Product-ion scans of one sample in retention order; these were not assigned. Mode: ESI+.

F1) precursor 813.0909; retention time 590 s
m/e,height (%)
795.5496,41
738.5062,33
737.5065,69
680.4703,30
679.4638,66
622.4235,33
621.4224,80
564.3836,35
563.3792,83
506.3396,34
505.3376,87
448.3012,23
447.2969,100
390.2578,29
389.2550,65
331.2124,25
313.1990,30
291.2210,22
244.1672,28
233.1764,43
215.1484,24
186.1254,55
175.1338,75
157.1233,56
157.1056,46
117.0915,82
115.0763,23
99.0818,26

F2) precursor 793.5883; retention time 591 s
m/e,height (%)
737.5101,6
525.3546,6
505.3390,6
496.3318,6
483.3631,6
467.3153,5
425.3122,5
367.2712,12
309.2307,9
291.2197,10
251.1904,8
234.1806,9
233.1760,36
215.1668,5
204.1568,7
175.1336,68
166.1277,14
159.1392,6
157.1240,36
137.1077,21
133.0877,5
118.0970,8
117.0916,100
115.0762,42
108.0871,64
101.0963,8
99.0805,26
87.0444,32

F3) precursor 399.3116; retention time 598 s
m/e,height (%)
399.3114,100
397.4710,4
396.4593,12
379.3136,4
150.0948,11
146.1055,4
132.0797,4
117.9610,4
116.9726,3
115.9640,6

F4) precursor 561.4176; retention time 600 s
m/e,height (%)
561.4155,100
559.5084,2
559.4012,7
505.3377,3
496.8347,3
467.3089,3
447.2951,3
429.2873,2
409.2708,3
389.2555,2
387.2384,2
371.2409,2
337.1070,2
282.2789,3
275.1271,8
117.0926,3
99.0824,2

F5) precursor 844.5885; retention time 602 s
m/e,height (%)
844.5889,100
842.6223,1
796.5471,2
795.5524,2
738.5102,2
737.5080,5
680.4716,2
679.4621,6
622.4214,2
621.4218,6
564.3879,2
563.3830,6
506.3416,2
505.3402,5
447.2975,6
389.2529,5
331.2121,2
273.1898,2
244.1691,2
233.1770,3
215.1455,2
186.1250,5
175.1344,5
157.1211,3
157.1063,2
117.0921,6
115.0771,2
99.0810,3

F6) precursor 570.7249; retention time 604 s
m/e,height (%)
570.7228,100
568.4850,3
563.3754,5
505.3391,6
447.2927,5
423.1897,4
417.3348,3
389.2580,6
380.2504,3
365.1470,7
337.1037,3
315.1605,3
290.1588,3
261.1372,4
249.0609,8
247.0449,5
233.1133,4
232.1144,6
211.0294,3
209.0335,4
203.0945,5
175.1351,3
175.0736,3
174.0734,8
156.1047,4
155.0809,5
154.0578,3
138.0908,3

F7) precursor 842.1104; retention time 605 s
m/e,height (%)
795.5456,50
738.5033,18
737.5056,49
680.4704,34
679.4655,53
622.4252,37
621.4214,76
564.3832,25
563.3804,96
561.3563,17
506.3427,38
505.3373,90
503.3192,16
448.3023,18
447.2977,100
389.2509,85
331.2137,23
313.2007,26
233.1752,50
215.1476,30
186.1259,55
175.1345,90
157.1237,33
157.1052,45
117.0913,92
115.0760,27
99.0812,33
87.0450,24

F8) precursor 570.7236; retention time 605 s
m/e,height (%)
570.7234,100
563.3798,3
505.3412,4
447.2924,9
409.2729,2
407.1753,2
389.2539,5
380.2510,2
371.2442,2
365.1466,4
347.1370,3
331.2123,3
313.2015,2
307.1085,4
249.0630,7
247.0492,6
233.1159,3
232.1196,4
209.0318,5
207.0170,2
204.0934,3
203.0933,6
183.0796,2
175.0714,5
174.0716,4
154.0587,4
134.0412,2
115.0770,3

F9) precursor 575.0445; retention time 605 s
m/e,height (%)
573.4190,30
573.1758,24
572.0506,55
571.7234,100
571.3882,29
563.3816,45
539.2792,28
505.3426,68
481.2331,42
447.2984,40
423.1936,36
389.2540,42
365.1475,57
337.1064,42
309.1035,33
307.1012,44
305.0902,27
291.1967,33
289.0974,29
261.1160,33
249.0618,78
247.0518,55
232.1148,38
211.0283,29
209.0301,51
203.0957,36
175.0686,36
174.0730,89

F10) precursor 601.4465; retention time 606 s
m/e,height (%)
601.4463,37
599.4352,5
319.1844,4
318.1767,18
317.1743,100

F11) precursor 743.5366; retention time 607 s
m/e,height (%)
738.5103,39
737.5080,100
679.4661,51
621.4236,48
612.4187,39
563.3833,52
554.3738,47
525.8575,32
525.3605,53
505.3356,85
496.3337,74
467.8171,49
467.3148,60
447.2982,94
438.7923,41
438.2899,82
429.2880,33
409.2696,77
389.2547,62
380.2501,35
371.2435,35
233.1760,38
215.1485,32
186.1252,51
175.1346,54
157.1250,42
117.0921,67
99.0813,39

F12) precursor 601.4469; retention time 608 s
m/e,height (%)
601.4483,26
412.3686,14
411.3653,41
319.1841,4
318.1784,18
317.1746,100

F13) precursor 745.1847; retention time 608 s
m/e,height (%)
745.1857,100
737.5055,8
679.4633,6
621.4187,5
583.3939,5
563.3764,6
554.8766,4
554.3760,6
525.8547,4
525.3589,8
505.3373,5
496.8355,7
496.3357,6
467.8188,5
467.3140,8
447.2956,7
438.7956,6
438.2920,12
409.2664,9
389.2504,7
380.2509,9
371.2458,3
351.2258,5
313.2002,3
233.1750,3
186.1255,5
175.1355,6
117.0922,7

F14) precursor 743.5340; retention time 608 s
m/e,height (%)
738.5218,34
737.5037,74
679.4641,85
621.4177,53
563.3788,47
554.8803,34
554.3798,37
525.8573,37
525.3602,55
505.3423,58
496.3351,61
467.8145,57
467.3104,91
447.2948,47
438.7905,38
438.2912,100
409.2662,61
389.2569,52
380.2508,57
351.2260,38
233.1775,32
186.1247,30
175.1334,63
157.1224,37
157.1040,43
117.0923,98
115.0760,32
99.0815,31

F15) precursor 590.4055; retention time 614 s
m/e,height (%)
590.4034,100
563.3832,5
505.3374,5
496.3317,2
481.2315,2
448.3006,2
447.2953,5
438.2936,3
423.1901,2
409.2715,3
389.2556,4
380.2527,3
365.1439,2
331.2099,3
313.2000,2
307.1065,3
251.0602,2
249.0645,4
247.0480,3
233.1114,3
232.1148,3
204.0929,2
203.0935,4
175.1346,2
175.0723,3
174.0721,4
117.0932,2
115.0753,2

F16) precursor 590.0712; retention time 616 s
m/e,height (%)
590.0697,100
563.3833,5
505.3345,5
481.2302,2
467.3126,2
447.2950,6
438.2926,2
423.1920,2
409.7754,2
390.2573,2
389.2534,7
371.2422,2
365.1487,2
331.2076,2
313.2040,2
307.1072,3
305.1732,2
262.1314,2
249.0658,4
247.0485,2
233.1142,2
232.1148,7
209.0314,2
204.0977,2
203.0954,4
174.0730,8
155.0801,3
117.0933,2

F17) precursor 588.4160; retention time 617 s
m/e,height (%)
586.0511,47
563.3848,64
558.0233,64
506.3436,40
505.3335,76
503.3243,28
496.3338,31
467.3153,56
448.2944,41
447.2989,71
438.2897,46
409.2711,49
389.2528,81
380.2477,37
351.2253,35
333.2062,98
331.2089,31
313.2031,36
307.1060,53
261.1396,84
249.0661,36
233.1122,34
232.1138,49
203.0949,57
175.0706,36
174.0717,100
155.0784,34
117.0929,54

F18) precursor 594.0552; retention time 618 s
m/e,height (%)
591.7391,8
591.4074,16
591.0732,55
590.7370,100
590.4033,33
563.3767,14
539.2773,6
505.3400,6
481.2351,7
447.2893,6
423.1880,6
389.2531,6
365.1496,12
309.0992,7
307.1021,11
290.1597,5
289.0916,5
251.0599,5
249.0648,17
247.0480,9
232.1162,15
209.0318,5
207.0189,7
203.0943,9
189.0072,5
175.0695,7
174.0729,16
155.0802,5

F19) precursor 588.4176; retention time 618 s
m/e,height (%)
586.0531,42
563.3777,44
558.0162,95
506.3445,34
505.3413,63
467.8150,33
467.3109,56
448.2948,35
447.2940,100
438.2890,41
429.2810,35
409.2722,29
389.2531,94
371.2423,48
333.2069,50
331.2117,67
305.1743,65
262.1397,34
261.1382,43
249.0659,58
233.1138,46
232.1158,64
204.0915,40
203.0939,99
174.0734,64
155.0792,42
117.0914,65
99.0817,46

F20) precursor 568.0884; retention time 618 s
m/e,height (%)
565.3331,6
412.3695,15
411.3669,100
310.3120,9
282.2780,8
233.1763,9
175.1344,18
166.1310,4
157.1252,12
117.0914,25
115.9637,4
115.0763,8
108.0866,5
99.0796,13
87.0450,16

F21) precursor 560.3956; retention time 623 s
m/e,height (%)
560.3925,100
525.2909,4
203.0903,4
177.1119,4
166.0927,3
89.0620,6

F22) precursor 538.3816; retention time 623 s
m/e,height (%)
538.3807,100
536.6169,9
525.2932,5
489.8107,14
471.8014,7
453.7898,6
444.8172,7
427.7993,5
426.8017,33
415.8118,5
409.7878,5
408.7885,7
397.7926,4
381.8034,21
363.7946,14
354.8154,11
343.8289,7
337.8065,11
336.8022,24
326.8198,6
318.7922,12
282.2792,8
280.2658,4
262.2549,13
250.2567,5
144.0790,5
133.0882,4
89.0596,5

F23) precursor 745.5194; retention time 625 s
m/e,height (%)
745.5195,100
737.5078,10
680.4754,7
679.4685,12
621.4207,9
563.3812,10
554.8812,6
554.3718,10
525.8633,7
525.3578,10
505.3365,13
496.8293,6
496.3361,14
467.8130,6
467.3094,14
447.2972,9
438.7941,9
438.2920,13
409.7686,10
409.2711,14
389.2516,12
380.2514,9
351.2292,7
244.1700,7
175.1345,9
157.1231,8
117.0921,11
99.0800,6

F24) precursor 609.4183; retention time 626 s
m/e,height (%)
609.4166,100
563.3798,6
525.3498,2
506.3431,2
505.3387,5
496.3351,2
467.3083,3
448.2983,2
447.2953,6
438.2910,3
409.2658,2
389.2550,6
371.2391,2
351.2281,2
331.2090,2
313.2050,2
307.1117,2
262.1366,2
261.1369,3
251.0587,2
249.0653,3
247.0479,3
232.1149,3
203.0919,4
175.1330,2
175.0699,2
174.0725,5
117.0905,2

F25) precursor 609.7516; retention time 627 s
m/e,height (%)
609.7523,100
563.3776,6
539.2758,3
505.3363,6
496.3373,3
481.2333,3
467.3083,4
447.2964,7
438.2937,3
423.1979,3
409.2708,3
389.2536,5
371.2476,2
365.1461,3
331.2088,2
307.1086,3
261.1330,3
249.0641,4
233.1122,2
232.1140,5
207.0146,2
204.0912,3
203.0950,5
175.1335,2
175.0691,2
174.0739,6
155.0787,4
117.0922,4

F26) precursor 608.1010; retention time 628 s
m/e,height (%)
605.4532,24
563.3831,61
525.3546,30
505.3369,59
503.3200,24
496.3347,31
481.2329,26
467.3120,40
448.2975,36
447.2939,100
438.7930,27
438.2896,29
409.7686,26
389.2502,59
351.2266,27
331.2124,38
313.1983,24
261.1372,45
249.0617,26
233.1123,26
232.1147,52
204.0884,26
203.0933,51
175.1334,37
175.0701,24
174.0724,62
155.0795,45
117.0920,56

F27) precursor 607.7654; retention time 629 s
m/e,height (%)
564.3860,23
563.3835,54
539.2784,26
525.3577,26
505.3378,68
496.3361,27
467.3118,53
447.2970,100
438.7971,24
438.2921,43
409.2711,50
389.2529,63
380.2480,36
371.2447,26
351.2293,27
313.2008,42
261.1359,38
249.0652,44
232.1158,66
204.0921,27
203.0941,58
186.1249,29
175.1356,23
175.0694,23
174.0728,62
155.0802,32
117.0902,44
115.0752,27

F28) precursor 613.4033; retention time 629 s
m/e,height (%)
611.0883,5
610.7581,19
610.4206,57
610.0863,100
609.7512,39
597.3201,7
563.3801,7
539.2736,7
505.3370,9
481.2335,6
447.2951,8
423.1930,6
389.2504,5
365.1497,10
333.2071,5
329.2114,5
307.1075,10
261.1365,6
251.0602,6
249.0638,12
247.0470,13
232.1129,9
209.0319,7
204.0931,5
203.0952,14
175.0711,5
174.0734,15
155.0800,6

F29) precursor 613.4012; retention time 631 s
m/e,height (%)
611.0925,5
610.7545,18
610.4211,53
610.0867,100
609.7510,50
609.4177,5
563.3765,9
539.2710,8
505.3370,8
481.2349,6
463.2210,4
447.2964,8
423.1903,11
367.1453,5
365.1500,9
307.1055,11
305.0933,5
261.1369,9
251.0596,6
249.0629,13
247.0493,9
233.1142,6
232.1139,8
209.0330,9
203.0936,12
175.0716,5
174.0726,18
155.0800,5

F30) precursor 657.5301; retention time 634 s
m/e,height (%)
657.5320,100
657.3658,2

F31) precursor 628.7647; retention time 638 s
m/e,height (%)
628.7643,100
622.4252,3
621.4195,8
563.3766,7
505.3383,8
496.8325,2
496.3314,5
467.3124,5
448.2972,2
447.2983,10
445.2759,3
438.2899,6
409.7714,3
409.2693,5
389.2566,7
380.2457,4
351.2269,3
331.2137,3
317.1729,7
261.1329,3
249.0644,4
232.1161,4
203.0942,5
175.1344,3
174.0741,3
117.0915,8
115.0759,6
99.0807,2

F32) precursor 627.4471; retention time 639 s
m/e,height (%)
625.5132,6
625.0374,22
624.0377,100
621.4205,17
563.3795,16
542.0162,9
505.3374,15
496.8357,6
467.3091,6
447.2935,17
445.2773,7
438.7886,7
438.2895,13
409.7713,7
409.2691,14
389.2544,16
380.2475,7
317.1736,24
313.2036,7
261.1364,8
232.1142,6
203.0938,6
186.1245,9
175.1353,12
174.0732,6
157.1033,6
117.0922,18
99.0805,7

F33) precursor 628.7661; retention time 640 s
m/e,height (%)
628.7647,100
622.4271,2
621.4218,6
563.3802,5
539.2753,2
525.3534,2
505.3401,8
496.3373,3
467.8127,2
467.3112,4
447.2954,7
438.7926,3
438.2885,4
409.7693,2
409.2711,3
389.2525,7
380.2505,3
371.2414,2
331.2108,3
318.1763,2
317.1750,14
313.2014,3
249.0659,2
203.0940,3
175.1340,3
174.0735,3
117.0897,3
115.0760,2

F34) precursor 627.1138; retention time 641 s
m/e,height (%)
625.0427,12
624.0372,100
623.0342,10
621.4226,19
563.3817,17
542.0085,8
506.3403,6
505.3365,18
503.3164,6
496.3363,7
467.8147,8
467.3143,10
447.2939,21
438.2903,10
409.2702,11
389.2519,15
380.2483,14
351.2277,6
342.2218,8
331.2135,7
317.1746,35
313.2007,8
232.1143,8
203.0954,7
186.1242,8
175.1349,13
155.0819,7
117.0915,12

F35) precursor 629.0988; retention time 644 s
m/e,height (%)
629.0998,100
622.4263,3
621.4212,8
564.3840,2
563.3794,6
525.3545,3
505.3383,7
496.3312,3
467.3134,3
447.2944,7
438.7931,2
438.2896,5
409.7711,2
409.2695,5
389.2526,7
380.2514,3
371.2431,2
331.2125,2
313.1996,3
307.1050,2
249.0672,2
232.1142,2
203.0946,3
186.1249,2
175.1340,3
174.0730,2
117.0920,4
99.0814,2

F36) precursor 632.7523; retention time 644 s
m/e,height (%)
630.4379,6
630.1039,16
629.7684,57
629.4329,100
629.0998,52
628.7607,4
621.4207,8
597.3193,3
563.3835,6
539.2734,3
505.3385,5
481.2353,3
447.2922,5
423.1934,3
389.2528,3
365.1507,5
307.1061,5
261.1382,4
251.0619,4
249.0629,7
232.1165,7
209.0318,5
207.0176,3
204.0921,3
203.0938,7
175.0700,4
174.0728,7
155.0798,4

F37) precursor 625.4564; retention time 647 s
m/e,height (%)
623.0350,25
622.0323,100
558.0199,5
540.0081,12
477.9913,5

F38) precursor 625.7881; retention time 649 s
m/e,height (%)
624.0364,17
623.0342,100
622.0317,56
559.0204,4
558.0211,3
541.0110,8
540.0074,10
477.9914,5
475.9973,3
447.2948,3

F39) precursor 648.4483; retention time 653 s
m/e,height (%)
648.4453,100
621.4236,8
563.3828,8
525.3579,5
505.3366,9
503.3189,3
496.3365,4
467.8140,3
467.3120,5
447.2939,9
445.2791,3
438.7932,4
438.2899,6
409.2724,6
389.2527,9
380.2493,4
371.2461,3
351.2272,3
342.2209,3
338.1097,5
337.1067,25
331.2078,3
313.2021,4
233.1786,3
175.1331,5
174.0706,3
117.0912,5
115.0760,4

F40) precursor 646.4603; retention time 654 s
m/e,height (%)
622.4209,43
621.4236,85
563.3804,86
554.3806,35
525.3529,36
505.3355,83
496.3331,36
467.8091,32
467.3144,48
447.2977,100
438.7912,31
438.2889,50
429.2838,27
409.7684,32
409.2689,75
389.2508,71
380.7495,39
380.2483,77
371.2438,34
351.2293,28
337.1064,53
331.2096,30
313.1984,43
233.1737,27
186.1252,42
175.1343,68
117.0923,63
115.0755,39

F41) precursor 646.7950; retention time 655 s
m/e,height (%)
622.4271,25
621.4240,71
563.3810,62
554.3741,26
525.3573,28
505.3362,68
496.3366,31
467.3154,33
447.2948,100
438.7900,29
438.2915,73
409.7740,24
409.2690,49
389.2542,83
380.2466,38
371.2437,25
351.2264,24
337.1063,53
331.2123,32
313.2017,30
186.1253,27
175.1345,28
174.0721,27
157.1234,27
155.0787,24
117.0917,64
115.0761,30
99.0817,26

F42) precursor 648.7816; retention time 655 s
m/e,height (%)
648.7799,100
621.4193,10
564.3820,4
563.3781,10
525.3553,5
506.3401,4
505.3369,11
496.8304,4
496.3351,7
467.8151,4
467.3125,10
447.2963,14
438.7939,4
438.2895,8
409.7710,5
409.2669,10
389.2525,9
380.2481,5
371.2444,5
351.2247,4
342.2233,4
337.1069,21
331.2116,4
313.1976,5
233.1759,4
186.1256,4
175.1344,7
117.0923,7

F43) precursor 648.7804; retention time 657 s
m/e,height (%)
648.7811,100
622.4248,5
621.4224,13
563.3795,10
554.3729,4
525.3528,5
505.3374,12
496.8356,4
496.3321,6
467.8161,5
467.3115,9
447.2948,16
438.7922,5
438.2915,10
409.7718,5
409.2686,10
389.2539,12
380.2477,7
371.2434,4
351.2262,4
337.1059,16
313.1996,6
233.1770,4
203.0941,4
186.1235,4
175.1345,5
174.0733,4
117.0912,7

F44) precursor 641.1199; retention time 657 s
m/e,height (%)
621.4211,54
563.3802,68
525.3511,24
506.3401,31
505.3364,74
496.8294,28
496.3343,37
467.8129,32
467.3117,54
447.2940,96
438.7961,32
438.2881,76
409.7739,33
409.2704,49
389.2528,71
380.7533,28
380.2480,52
371.2407,33
351.2280,44
331.2095,30
313.2011,30
233.1762,32
186.1250,40
175.1340,62
157.1243,27
157.1016,25
117.0917,100
115.0766,22

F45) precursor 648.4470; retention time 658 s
m/e,height (%)
648.4467,100
622.4269,3
621.4207,7
564.3826,2
563.3799,7
525.3556,3
505.3372,8
496.8350,2
496.3300,4
467.8130,2
467.3105,5
447.2953,9
438.7924,2
438.2908,5
409.7719,3
409.2688,5
389.2533,8
380.2492,4
371.2445,3
351.2278,3
337.1066,6
331.2116,2
313.2006,2
233.1761,3
186.1254,2
175.1336,4
174.0730,3
117.0918,6

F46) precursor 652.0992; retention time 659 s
m/e,height (%)
649.7822,8
649.4487,20
649.1154,65
648.7813,100
648.4474,82
648.1157,8
621.4240,7
563.3781,4
505.3377,4
447.2931,5
423.1953,3
365.1454,5
338.1099,5
337.1069,16
307.1054,5
261.1352,3
249.0643,6
247.0497,4
232.1152,4
209.0330,5
203.0950,5
174.0727,8

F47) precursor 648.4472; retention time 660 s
m/e,height (%)
648.4469,100
622.4207,3
621.4206,7
564.3818,2
563.3798,6
525.8549,2
525.3566,3
505.3382,7
496.3333,4
467.8152,3
467.3123,5
448.2991,2
447.2952,9
438.7923,3
438.2904,5
409.7717,2
409.2681,5
389.2545,8
380.2482,4
351.2254,3
337.1067,5
331.2108,2
313.1978,3
203.0959,2
186.1250,3
175.1335,3
174.0733,3
117.0915,5

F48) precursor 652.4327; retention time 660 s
m/e,height (%)
649.7831,16
649.4484,60
649.1147,100
648.7808,98
648.4489,20
622.4231,6
621.4170,13
597.3180,10
563.3824,15
539.2721,9
505.3356,12
481.2304,9
447.2982,8
423.1938,9
365.1478,7
338.1078,11
337.1063,38
307.1072,11
261.1371,10
249.0621,16
247.0486,10
232.1139,18
209.0333,9
203.0944,16
175.0712,8
174.0730,16
117.0914,8
99.0808,7

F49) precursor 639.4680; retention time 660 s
m/e,height (%)
622.4287,18
621.4205,44
563.3799,45
525.8587,18
525.3549,36
505.3387,57
496.8373,27
496.3349,35
467.8145,35
467.3141,54
448.2957,22
447.2949,100
438.7933,31
438.2902,65
409.7719,25
409.2696,51
389.2524,62
380.7486,21
380.2482,52
371.2466,19
351.7292,18
351.2244,35
313.1994,29
233.1747,24
186.1252,27
175.1339,49
157.1132,21
117.0908,48

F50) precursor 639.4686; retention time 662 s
m/e,height (%)
621.4177,43
563.3793,44
525.3550,24
506.3412,22
505.3361,68
496.8362,35
496.3340,45
467.8119,39
467.3116,64
448.2981,26
447.2943,100
438.7925,35
438.2896,78
409.7743,43
409.2697,82
389.2524,59
380.7519,27
380.2472,46
371.2441,19
351.2285,19
342.2250,28
313.1997,30
233.1778,34
186.1255,27
175.1336,45
157.1239,20
157.1033,31
117.0919,70

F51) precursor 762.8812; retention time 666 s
m/e,height (%)
738.5174,37
737.5162,63
679.4582,78
641.4457,36
622.4224,47
621.4266,78
583.3967,42
563.3781,52
525.8605,51
525.3523,78
505.3359,63
496.3299,52
467.3181,63
448.2934,48
447.2959,100
438.7938,45
438.2887,84
409.7662,52
409.2699,89
389.2539,64
380.2489,41
371.2464,38
351.2308,39
233.1702,54
215.1473,39
186.1248,47
175.1323,40
117.0922,88

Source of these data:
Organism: Homo sapiens
Instrument: maXis
Preparation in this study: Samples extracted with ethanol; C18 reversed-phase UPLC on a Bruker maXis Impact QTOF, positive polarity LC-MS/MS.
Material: oral cavity swab
Method: C18 RP-UPLC maXis Impact positive mode
Clinical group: healthy late preterm infant
